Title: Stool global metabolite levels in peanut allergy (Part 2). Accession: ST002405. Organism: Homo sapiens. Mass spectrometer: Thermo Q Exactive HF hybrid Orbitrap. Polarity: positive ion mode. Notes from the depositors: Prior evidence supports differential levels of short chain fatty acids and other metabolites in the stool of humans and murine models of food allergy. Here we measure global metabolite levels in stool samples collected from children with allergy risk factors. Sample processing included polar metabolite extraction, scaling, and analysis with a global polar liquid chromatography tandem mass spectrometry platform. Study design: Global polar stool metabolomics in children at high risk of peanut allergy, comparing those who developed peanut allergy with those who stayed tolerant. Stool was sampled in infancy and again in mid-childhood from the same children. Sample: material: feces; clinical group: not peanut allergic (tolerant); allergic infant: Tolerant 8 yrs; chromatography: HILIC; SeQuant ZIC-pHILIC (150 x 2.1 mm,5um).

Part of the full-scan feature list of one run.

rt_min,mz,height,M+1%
12.03,118.1094,7.4e5,-
12.03,139.0556,3.1e5,-
12.03,310.1112,1.8e5,-
12.03,74.0245,1.8e5,-
12.03,158.0452,1.7e5,-
12.03,83.0498,1.6e5,-
12.03,117.0662,1.6e5,-
12.03,241.0831,1.4e5,-
12.05,176.0558,7.9e5,7
12.05,116.0347,1.4e5,-
12.05,146.0816,1.4e5,-
12.07,120.0918,2.4e5,-
12.07,188.1830,1.5e5,-
12.07,238.0934,1.5e5,-
12.10,176.1475,4.8e5,-
12.10,260.1255,3.1e5,17
12.10,117.0666,2.0e5,-
12.10,166.0717,1.6e5,-
12.10,241.0803,1.6e5,-
12.12,176.0563,6.8e5,8
12.12,365.1071,5.7e5,-
12.12,256.1360,4.5e5,13
12.12,219.0987,3.7e5,-
12.12,260.1228,3.4e5,15
12.12,252.1065,3.3e5,14
12.12,165.0886,2.9e5,-
12.12,509.2123,2.6e5,35
12.12,315.1757,2.1e5,-
12.12,189.1243,1.7e5,-
12.12,310.1145,1.6e5,-
12.12,315.1794,1.4e5,-
12.14,110.0575,7.9e5,-
12.14,175.0725,4.2e5,-
12.14,252.1089,4.1e5,11
12.14,219.0966,3.5e5,-
12.14,79.0438,2.0e5,-
12.14,157.0808,1.7e5,-
12.17,106.0699,2.9e5,-
12.19,509.2073,2.8e5,-
12.19,106.0309,2.7e5,-
12.19,84.0815,2.2e5,-
12.19,280.1404,2.0e5,-
12.19,276.1681,1.8e5,-
12.21,162.0766,2.4e5,-
12.21,280.1375,2.0e5,-
12.21,206.1033,1.8e5,-
12.21,268.0830,1.7e5,-
12.21,118.0647,1.5e5,-
12.21,130.0869,1.5e5,-
12.26,219.1332,3.0e5,-
12.26,206.0669,1.9e5,-
12.26,300.3431,1.6e5,-
12.26,224.1119,1.5e5,-
12.26,176.1273,1.5e5,-
12.26,212.1748,1.4e5,-
12.28,351.1969,5.2e5,15
12.28,174.1498,2.6e5,-
12.31,219.1349,3.2e5,-
12.31,213.0995,2.2e5,-
12.31,133.0978,2.2e5,-
12.31,373.1823,1.9e5,32
12.31,245.1120,1.8e5,-
12.31,140.0344,1.4e5,-
12.33,102.1283,3.5e5,-
12.33,70.0660,3.3e5,-
12.33,144.9827,3.0e5,-
12.33,373.1785,2.1e5,29
12.33,221.1638,1.9e5,-
12.33,115.0871,1.4e5,-
12.36,176.1453,7.6e5,5
12.36,205.0826,4.3e5,-
12.36,176.0624,4.0e5,16
12.36,80.0633,2.8e5,-
12.36,245.1143,2.1e5,-
12.36,159.1127,1.9e5,-
12.36,178.0706,1.9e5,-
12.36,353.1898,1.6e5,-
12.36,212.1767,1.5e5,-
12.36,175.5486,1.5e5,-
12.38,221.1659,2.1e5,-
12.38,201.1605,1.6e5,-
12.38,114.0557,1.4e5,-
12.43,160.0973,4.6e5,-
12.43,176.1474,3.8e5,-
12.43,168.0684,3.3e5,-
12.43,102.1284,3.1e5,-
12.43,178.0714,2.1e5,-
12.43,119.0902,1.6e5,-
12.46,246.1564,8.0e5,8
12.46,123.0410,3.8e5,-
12.46,167.9894,3.6e5,-
12.46,148.0719,2.9e5,-
12.46,166.0869,2.1e5,-
12.46,149.0645,1.8e5,-
12.46,175.1088,1.7e5,-
12.48,176.0677,6.1e5,-
12.48,337.1586,1.3e5,-
12.48,272.1702,1.3e5,-
12.50,365.1040,6.1e5,15
12.53,94.0295,2.8e5,-
